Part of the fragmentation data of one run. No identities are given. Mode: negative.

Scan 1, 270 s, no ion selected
804.6 : 19
718.0 : 5
659.0 : 7
540.4 : 100
524.7 : 9
480.7 : 13
452.1 : 30
429.9 : 14
398.8 : 16
359.0 : 21
343.2 : 16
321.8 : 12
313.2 : 14

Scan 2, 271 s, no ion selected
779.0 : 26
551.8 : 15
540.3 : 100
480.8 : 18
452.2 : 37
394.0 : 10
386.8 : 15
377.3 : 13
359.2 : 9
353.0 : 6
340.5 : 14
328.1 : 11

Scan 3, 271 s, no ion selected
611.0 : 10
540.4 : 100
523.7 : 15
512.2 : 9
480.2 : 8
472.0 : 9
452.8 : 19
398.8 : 9
383.1 : 6
374.0 : 7
359.2 : 12
347.3 : 5
314.9 : 9
303.2 : 5

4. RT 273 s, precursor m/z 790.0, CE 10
789.9 : 100
769.8 : 47
749.8 : 26
709.9 : 33
702.3 : 25
689.9 : 30
625.9 : 34
585.9 : 25
537.9 : 33
534.8 : 25
438.2 : 38
437.2 : 52
420.2 : 35
419.2 : 27

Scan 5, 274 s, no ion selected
651.0 : 6
540.6 : 100
479.9 : 5
426.8 : 6
411.5 : 6
404.5 : 10
322.6 : 4

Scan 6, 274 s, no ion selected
540.4 : 100
480.4 : 14
469.4 : 4
452.4 : 71
399.5 : 4
359.1 : 19
339.2 : 15
323.2 : 13
319.0 : 12
314.8 : 10

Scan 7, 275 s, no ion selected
778.2 : 5
540.2 : 100
523.5 : 5
510.8 : 6
480.1 : 10
452.4 : 8
434.0 : 21
418.0 : 5
392.7 : 9
358.1 : 17
334.4 : 6
322.4 : 8

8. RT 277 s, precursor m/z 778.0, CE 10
777.9 : 100
757.9 : 51
737.9 : 51
718.4 : 65
697.8 : 64
693.8 : 58
677.9 : 94
637.9 : 51
597.9 : 84
547.9 : 51
465.9 : 66
319.0 : 55
306.0 : 67
255.2 : 57

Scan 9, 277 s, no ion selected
540.4 : 100
480.6 : 25
452.3 : 32
402.9 : 18
385.7 : 6
340.0 : 7
320.9 : 12

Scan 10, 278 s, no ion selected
805.8 : 6
540.3 : 100
480.1 : 33
432.8 : 9
418.6 : 10
383.4 : 4
359.1 : 8

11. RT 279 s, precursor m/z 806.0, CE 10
805.8 : 86
765.9 : 61
726.0 : 41
659.9 : 100
645.9 : 59
625.8 : 39
621.9 : 41
599.9 : 41
536.0 : 34
516.0 : 59
505.1 : 34
485.0 : 36
465.9 : 45
362.1 : 55

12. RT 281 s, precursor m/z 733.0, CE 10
732.9 : 100
712.9 : 38
692.9 : 26
672.9 : 44
668.8 : 21
652.9 : 24
612.9 : 46
589.0 : 32
564.9 : 34
548.9 : 24
538.8 : 21
531.0 : 28
508.9 : 31
420.9 : 34

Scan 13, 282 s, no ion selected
779.2 : 6
626.5 : 4
540.5 : 100
480.1 : 8
452.0 : 11
445.0 : 5
422.7 : 20
392.4 : 8
382.8 : 12

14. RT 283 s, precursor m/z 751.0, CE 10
750.8 : 100
730.9 : 28
710.9 : 32
690.9 : 25
670.9 : 27
650.8 : 30
630.8 : 32
546.9 : 28
518.9 : 22
502.9 : 22
482.9 : 31
478.9 : 37
463.0 : 46
430.9 : 29

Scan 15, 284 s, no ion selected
540.3 : 100
502.3 : 5
480.6 : 9
452.3 : 10
402.2 : 9
382.6 : 7
323.3 : 7

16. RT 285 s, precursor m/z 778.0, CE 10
778.2 : 100
758.0 : 95
692.0 : 56
613.8 : 46
595.8 : 54
594.0 : 54
565.9 : 46
503.8 : 62
480.2 : 44
474.3 : 77
473.3 : 72
453.9 : 46
411.9 : 54
333.0 : 41

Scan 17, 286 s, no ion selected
540.3 : 100
524.3 : 6
512.1 : 6
480.4 : 24
452.1 : 7
408.8 : 7
380.0 : 7
367.8 : 4
358.9 : 38

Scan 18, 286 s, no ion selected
540.4 : 100
480.1 : 10
452.1 : 20
339.6 : 6

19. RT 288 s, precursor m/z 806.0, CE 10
805.8 : 74
765.9 : 49
705.9 : 31
645.8 : 25
621.9 : 52
603.7 : 20
598.8 : 28
514.0 : 30
475.9 : 33
474.3 : 67
474.1 : 36
473.2 : 100
406.2 : 44
387.9 : 23

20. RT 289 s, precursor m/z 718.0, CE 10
717.9 : 100
654.3 : 97
617.8 : 26
603.2 : 24
577.9 : 77
549.9 : 38
494.0 : 36
474.1 : 47
468.0 : 32
463.9 : 39
396.0 : 25
354.1 : 41
352.0 : 24
172.1 : 27

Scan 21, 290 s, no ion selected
540.4 : 100
524.1 : 4
480.5 : 11
452.2 : 28
399.6 : 5
358.5 : 7

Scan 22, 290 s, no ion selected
540.4 : 100
480.2 : 22
452.3 : 7

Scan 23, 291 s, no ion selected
540.3 : 100
480.2 : 15
452.1 : 12

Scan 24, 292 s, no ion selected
582.9 : 5
540.4 : 100
480.4 : 11
452.1 : 6
393.1 : 5
358.7 : 9

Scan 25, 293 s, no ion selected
540.4 : 100
488.0 : 5
480.2 : 20
452.3 : 16

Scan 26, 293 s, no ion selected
540.6 : 100
480.4 : 13
452.2 : 12

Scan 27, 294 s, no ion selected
540.4 : 100
480.2 : 22
452.1 : 19
392.7 : 7

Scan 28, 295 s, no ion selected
776.9 : 4
540.3 : 100
491.0 : 5
480.5 : 28
452.2 : 8
445.0 : 5
401.0 : 5
386.0 : 6

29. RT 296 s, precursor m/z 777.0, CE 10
776.8 : 100
756.8 : 48
736.8 : 57
716.8 : 61
676.9 : 72
636.9 : 76
612.9 : 46
572.9 : 56
552.9 : 45
549.0 : 44
532.9 : 67
528.9 : 43
484.9 : 57
425.0 : 46

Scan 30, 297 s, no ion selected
540.3 : 100
530.4 : 4
490.0 : 10
480.2 : 26
452.1 : 32
444.3 : 10
422.5 : 5
385.4 : 5

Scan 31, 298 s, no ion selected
540.2 : 100
490.6 : 4
480.2 : 13
452.2 : 31
444.2 : 5
393.2 : 9
358.9 : 7

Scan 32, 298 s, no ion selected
540.4 : 100
480.4 : 10
452.2 : 20

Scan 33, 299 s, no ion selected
540.3 : 100
524.0 : 13
480.5 : 14
452.3 : 15
444.2 : 7

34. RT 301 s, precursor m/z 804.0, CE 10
803.9 : 100
763.8 : 39
744.4 : 87
743.9 : 49
703.9 : 38
683.9 : 43
620.0 : 31
599.9 : 35
506.0 : 35
486.8 : 32
480.9 : 36
400.0 : 33
299.1 : 38
255.2 : 62

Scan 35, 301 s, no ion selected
540.5 : 98
523.8 : 8
490.3 : 5
480.2 : 19
452.2 : 100
358.6 : 6

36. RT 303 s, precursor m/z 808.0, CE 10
807.8 : 100
787.9 : 39
707.8 : 40
627.9 : 46
623.8 : 33
591.0 : 34
564.0 : 50
474.9 : 27
451.0 : 39
413.9 : 46
402.1 : 34
377.9 : 30
343.0 : 31
299.0 : 31

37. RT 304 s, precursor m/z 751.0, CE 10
750.9 : 100
730.8 : 38
710.9 : 23
670.9 : 31
586.9 : 30
566.9 : 38
544.9 : 25
526.9 : 32
480.9 : 39
478.8 : 28
463.0 : 23
447.0 : 28
412.9 : 25
391.0 : 23

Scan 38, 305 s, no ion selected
540.3 : 100
480.2 : 9
452.2 : 41

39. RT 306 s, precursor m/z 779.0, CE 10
778.9 : 89
758.9 : 100
738.9 : 51
698.9 : 44
678.9 : 59
598.9 : 58
594.9 : 66
574.9 : 76
554.9 : 75
535.0 : 76
528.9 : 48
514.9 : 61
329.0 : 49
319.0 : 45

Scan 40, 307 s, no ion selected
540.4 : 100
480.2 : 14
452.1 : 14

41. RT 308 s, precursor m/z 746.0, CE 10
746.0 : 100
725.8 : 30
705.8 : 38
665.8 : 22
658.0 : 19
625.9 : 52
620.0 : 58
605.9 : 25
501.9 : 20
399.0 : 30
395.9 : 29
377.9 : 22
372.0 : 26
369.1 : 26

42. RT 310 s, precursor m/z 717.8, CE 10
717.9 : 100
697.9 : 55
677.9 : 24
657.9 : 38
617.8 : 27
593.9 : 25
573.9 : 24
537.9 : 25
493.9 : 31
474.2 : 28
430.0 : 24
401.0 : 23
300.2 : 33
299.2 : 43

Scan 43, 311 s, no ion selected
540.4 : 100
480.2 : 10

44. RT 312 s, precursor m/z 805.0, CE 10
804.9 : 100
784.8 : 65
764.8 : 65
705.0 : 76
700.9 : 65
664.8 : 65
581.0 : 72
530.9 : 74
513.0 : 96
497.0 : 70
494.9 : 87
371.0 : 78
369.0 : 85
366.9 : 61

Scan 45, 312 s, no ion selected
778.7 : 4
540.3 : 100
480.3 : 14
452.4 : 8
379.2 : 5
358.9 : 13

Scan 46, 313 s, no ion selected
778.1 : 4
540.3 : 100
480.1 : 11
426.0 : 5
359.1 : 8

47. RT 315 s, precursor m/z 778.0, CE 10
777.8 : 100
757.9 : 58
718.4 : 64
550.0 : 67
493.9 : 50
440.9 : 61
440.0 : 63
403.9 : 63
380.9 : 50
359.9 : 53
358.1 : 75
300.2 : 46
299.2 : 96
255.2 : 55

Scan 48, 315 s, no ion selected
575.1 : 7
540.4 : 100
480.4 : 27
465.0 : 4
358.6 : 10
340.9 : 6

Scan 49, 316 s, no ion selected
744.0 : 4
716.7 : 5
540.2 : 100
480.3 : 23
442.9 : 5
398.9 : 6
344.6 : 9

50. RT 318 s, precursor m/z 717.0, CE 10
716.9 : 100
696.9 : 64
677.0 : 52
656.9 : 32
596.9 : 27
593.0 : 23
576.9 : 24
573.0 : 24
552.9 : 23
512.9 : 25
473.0 : 38
466.9 : 22
422.9 : 27
369.0 : 39

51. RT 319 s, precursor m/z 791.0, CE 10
790.8 : 100
770.8 : 39
710.9 : 34
690.9 : 47
650.9 : 35
606.9 : 34
604.9 : 34
587.0 : 36
566.9 : 48
546.9 : 57
522.9 : 32
506.9 : 34
447.0 : 34
436.9 : 39

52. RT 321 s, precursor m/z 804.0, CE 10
803.9 : 100
783.8 : 54
744.4 : 82
723.8 : 75
581.9 : 32
579.9 : 32
550.8 : 60
549.9 : 37
539.9 : 42
515.8 : 42
480.2 : 78
451.9 : 31
366.9 : 32
319.0 : 32

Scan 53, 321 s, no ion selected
717.3 : 7
684.0 : 7
540.4 : 100
511.7 : 11
480.4 : 13
414.3 : 7
403.1 : 10
386.7 : 11
362.9 : 6
358.7 : 6
318.8 : 7
314.0 : 17

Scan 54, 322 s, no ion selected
804.4 : 5
653.6 : 19
540.5 : 100
531.6 : 11
497.8 : 7
480.4 : 72
400.8 : 33
357.2 : 19
346.6 : 6
323.4 : 6
301.2 : 6

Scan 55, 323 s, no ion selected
806.8 : 12
779.2 : 9
664.0 : 5
540.2 : 100
532.5 : 7
512.3 : 18
480.2 : 51
472.6 : 15
423.0 : 29
376.0 : 10
336.0 : 21
319.6 : 24
314.0 : 5

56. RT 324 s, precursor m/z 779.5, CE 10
738.9 : 30
719.4 : 100
659.3 : 65
655.8 : 25
635.8 : 28
595.0 : 49
572.9 : 28
442.0 : 25
375.0 : 23
361.1 : 21
356.9 : 25
301.1 : 21
256.2 : 27
255.3 : 35

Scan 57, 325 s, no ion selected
804.6 : 6
779.3 : 4
664.7 : 11
585.0 : 7
540.3 : 100
496.7 : 5
485.4 : 5
480.0 : 20
452.0 : 7
403.6 : 20
386.0 : 7
376.0 : 7
360.5 : 11
320.9 : 5

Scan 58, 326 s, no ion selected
806.0 : 6
779.0 : 9
619.2 : 12
540.2 : 100
491.9 : 23
480.3 : 12
453.1 : 23
424.0 : 21
403.1 : 5
397.0 : 6
358.8 : 30
351.4 : 9
335.1 : 11
322.7 : 39

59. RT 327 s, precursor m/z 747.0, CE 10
746.8 : 100
726.9 : 55
706.9 : 45
646.9 : 35
606.8 : 24
582.9 : 42
562.9 : 33
542.9 : 56
522.9 : 51
518.9 : 25
503.0 : 54
482.9 : 44
463.0 : 26
432.9 : 29

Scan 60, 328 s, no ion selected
779.1 : 32
715.4 : 25
572.3 : 14
540.3 : 100
480.1 : 15
473.7 : 14
452.6 : 32
424.7 : 20
421.9 : 16
391.0 : 8
372.4 : 19
354.5 : 8
339.5 : 10
321.4 : 34

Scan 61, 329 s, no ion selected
978.8 : 18
778.0 : 16
540.5 : 100
531.4 : 10
480.6 : 69
452.6 : 24
404.8 : 41
400.0 : 49
388.8 : 16
379.3 : 49
358.7 : 43
339.0 : 37
323.0 : 71
303.1 : 24

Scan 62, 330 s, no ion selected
779.1 : 8
742.4 : 33
715.0 : 9
600.5 : 8
540.1 : 100
530.2 : 23
496.8 : 10
492.9 : 14
480.7 : 26
470.6 : 6
437.0 : 6
419.8 : 15
358.5 : 43
322.3 : 14

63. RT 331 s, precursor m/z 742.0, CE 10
741.9 : 100
723.9 : 34
701.9 : 38
621.8 : 30
617.9 : 36
577.9 : 31
557.9 : 52
527.9 : 30
478.0 : 30
446.0 : 26
444.9 : 31
442.9 : 26
437.9 : 26
298.2 : 30

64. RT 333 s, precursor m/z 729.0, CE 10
728.9 : 100
708.9 : 75
668.9 : 38
648.8 : 45
628.9 : 49
568.9 : 44
564.9 : 61
548.9 : 43
544.9 : 62
542.9 : 38
524.9 : 69
504.9 : 50
484.9 : 58
446.9 : 40

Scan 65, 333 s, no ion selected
804.4 : 22
777.3 : 22
717.4 : 8
571.6 : 9
540.3 : 100
480.4 : 52
426.8 : 12
418.4 : 8
396.4 : 34
388.4 : 22
378.0 : 14
325.2 : 6
316.2 : 11
302.0 : 6

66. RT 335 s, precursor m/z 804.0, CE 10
803.9 : 86
783.9 : 45
763.8 : 38
744.4 : 100
663.9 : 34
599.8 : 37
576.0 : 93
506.3 : 61
490.0 : 34
437.9 : 45
422.9 : 32
381.9 : 43
355.1 : 32
281.3 : 41

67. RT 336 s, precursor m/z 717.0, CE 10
716.9 : 100
696.9 : 53
676.8 : 44
636.9 : 34
616.9 : 41
550.9 : 31
532.9 : 29
472.9 : 43
442.9 : 27
426.9 : 33
406.0 : 30
341.0 : 29
337.0 : 33
329.0 : 28

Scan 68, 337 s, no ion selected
824.0 : 20
805.3 : 12
721.0 : 35
626.0 : 30
572.5 : 20
540.4 : 100
512.0 : 30
453.6 : 43
385.2 : 67
366.4 : 8
358.2 : 18
352.6 : 8
323.4 : 10
315.4 : 30

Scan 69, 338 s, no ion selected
778.1 : 10
743.0 : 17
643.0 : 17
573.3 : 49
540.7 : 100
480.2 : 13
427.8 : 11
405.3 : 20
398.6 : 39
385.1 : 21
367.4 : 27
358.1 : 21
337.9 : 51
323.1 : 41

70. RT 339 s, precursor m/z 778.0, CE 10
777.9 : 84
718.4 : 100
651.9 : 46
617.8 : 38
593.9 : 69
591.9 : 50
589.9 : 38
574.0 : 60
553.9 : 52
533.9 : 61
492.0 : 41
451.9 : 46
391.9 : 42
255.2 : 83

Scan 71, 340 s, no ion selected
778.6 : 21
742.4 : 14
690.3 : 19
540.4 : 53
490.0 : 63
480.3 : 40
474.0 : 28
436.2 : 23
427.6 : 16
412.7 : 14
379.5 : 26
358.4 : 21
338.9 : 79
302.6 : 100

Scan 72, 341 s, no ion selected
794.4 : 9
779.0 : 21
575.6 : 11
554.0 : 16
540.3 : 100
479.5 : 7
435.0 : 37
426.0 : 21
392.0 : 21
381.0 : 79
358.9 : 67
355.6 : 35
338.5 : 75

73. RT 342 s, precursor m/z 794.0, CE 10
793.8 : 100
773.8 : 60
669.9 : 47
628.0 : 38
609.9 : 44
589.9 : 85
580.9 : 38
573.8 : 44
529.9 : 29
486.9 : 31
416.9 : 28
366.9 : 26
345.0 : 47
339.0 : 35

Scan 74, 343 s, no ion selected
842.0 : 62
778.2 : 100
752.8 : 24
587.0 : 24
540.4 : 76
469.6 : 29
446.8 : 32
421.9 : 38
418.5 : 29
404.4 : 29
385.2 : 29
360.8 : 53
346.0 : 53
338.7 : 26

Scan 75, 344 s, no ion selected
806.4 : 24
760.6 : 12
648.5 : 5
579.0 : 21
540.2 : 36
481.2 : 45
451.0 : 29
439.0 : 100
418.8 : 17
388.0 : 36
362.5 : 7
342.5 : 50
314.6 : 12

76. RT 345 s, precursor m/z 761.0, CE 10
760.8 : 100
740.8 : 67
720.8 : 42
660.8 : 50
640.9 : 39
616.9 : 34
596.9 : 44
577.1 : 62
556.9 : 38
536.9 : 44
516.9 : 42
508.9 : 38
431.0 : 34
409.1 : 69

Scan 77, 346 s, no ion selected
805.6 : 32
778.8 : 32
757.5 : 39
540.2 : 100
534.8 : 26
530.1 : 45
480.0 : 29
417.9 : 52
398.3 : 45
383.4 : 100
358.8 : 68
338.8 : 29
318.5 : 13
301.1 : 58

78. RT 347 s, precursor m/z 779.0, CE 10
778.9 : 100
758.8 : 50
738.9 : 45
698.9 : 37
658.8 : 38
634.9 : 37
614.9 : 45
594.9 : 54
592.9 : 42
554.9 : 41
549.0 : 37
535.0 : 64
468.9 : 38
466.9 : 46

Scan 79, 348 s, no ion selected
778.8 : 25
747.2 : 22
540.2 : 47
534.3 : 50
505.8 : 28
488.5 : 58
452.5 : 11
404.8 : 28
386.0 : 22
376.4 : 17
358.4 : 100
354.4 : 17
338.5 : 100
322.0 : 75

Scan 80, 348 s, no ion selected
804.8 : 14
796.4 : 16
600.0 : 16
566.8 : 14
540.7 : 61
532.3 : 19
479.8 : 30
447.3 : 46
398.0 : 68
367.0 : 22
358.8 : 100
321.1 : 81
314.6 : 12
304.0 : 14

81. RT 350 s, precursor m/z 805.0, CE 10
804.8 : 100
745.0 : 62
704.9 : 53
685.0 : 88
620.9 : 67
560.8 : 55
537.0 : 47
526.9 : 47
516.9 : 48
503.0 : 48
464.8 : 48
374.9 : 55
313.0 : 57
172.1 : 78

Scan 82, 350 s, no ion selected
778.7 : 17
539.7 : 60
532.3 : 20
462.5 : 47
450.8 : 33
405.2 : 25
390.6 : 10
387.0 : 10
366.0 : 13
358.9 : 100
341.2 : 43
319.4 : 10
314.2 : 25
301.6 : 17

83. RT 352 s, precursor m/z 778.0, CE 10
778.1 : 36
777.8 : 58
737.8 : 44
718.4 : 79
717.9 : 51
594.0 : 43
554.1 : 44
534.0 : 28
528.1 : 28
440.9 : 32
421.0 : 32
356.0 : 29
301.0 : 27
255.2 : 100

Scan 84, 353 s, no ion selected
873.0 : 21
780.5 : 34
692.0 : 32
630.8 : 39
540.3 : 24
522.3 : 37
480.0 : 55
453.0 : 32
431.0 : 24
399.4 : 100
386.0 : 32
369.3 : 29
359.1 : 74
338.0 : 79

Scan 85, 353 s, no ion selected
806.3 : 56
778.2 : 36
719.0 : 96
540.2 : 16
446.3 : 12
419.1 : 44
404.2 : 16
392.0 : 32
358.3 : 52
342.7 : 100
320.1 : 48
315.0 : 72
302.6 : 24

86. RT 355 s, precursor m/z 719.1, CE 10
718.9 : 100
698.9 : 27
678.9 : 23
658.9 : 24
578.9 : 33
574.8 : 29
554.9 : 53
538.9 : 25
534.9 : 31
514.9 : 36
494.9 : 21
454.9 : 22
428.9 : 22
327.0 : 28

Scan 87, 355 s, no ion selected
805.3 : 39
779.4 : 15
652.6 : 58
624.0 : 24
518.0 : 73
493.0 : 100
442.1 : 30
431.6 : 58
390.6 : 36
371.4 : 18
358.6 : 61
343.2 : 39
324.0 : 24
318.5 : 12

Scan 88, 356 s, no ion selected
777.9 : 37
540.8 : 54
533.2 : 26
469.0 : 28
451.1 : 39
427.9 : 31
424.0 : 7
418.4 : 9
399.8 : 46
380.6 : 22
359.1 : 100
342.8 : 22
336.8 : 17
304.7 : 65

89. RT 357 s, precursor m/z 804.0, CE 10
803.8 : 100
744.6 : 49
744.4 : 62
743.9 : 64
683.9 : 42
616.0 : 96
576.0 : 45
539.9 : 30
517.9 : 38
461.8 : 30
432.0 : 36
378.0 : 49
281.2 : 64
255.2 : 38

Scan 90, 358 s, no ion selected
805.5 : 5
779.0 : 41
765.0 : 12
689.7 : 4
491.1 : 18
468.0 : 5
442.5 : 4
420.7 : 35
398.8 : 14
376.7 : 4
358.9 : 100
343.0 : 62
319.1 : 23
314.5 : 5

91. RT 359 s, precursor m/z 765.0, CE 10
764.9 : 100
704.9 : 38
684.8 : 25
580.9 : 56
540.8 : 34
521.0 : 55
512.9 : 42
500.9 : 49
465.0 : 34
441.0 : 21
417.0 : 23
391.0 : 22
389.3 : 26
321.0 : 27

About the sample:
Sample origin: Mus musculus
Instrument: ABI Sciex 5500 QTrap
This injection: method: precursor scan 255, negative mode, C18; genotype: wild type; material: embryonic eye lens; time: embryonic day 18.5; chromatography: Reversed phase; Thermo Accucore C18 (100 x 4.6mm, 2um); sample source: Eye lens tissue
Study: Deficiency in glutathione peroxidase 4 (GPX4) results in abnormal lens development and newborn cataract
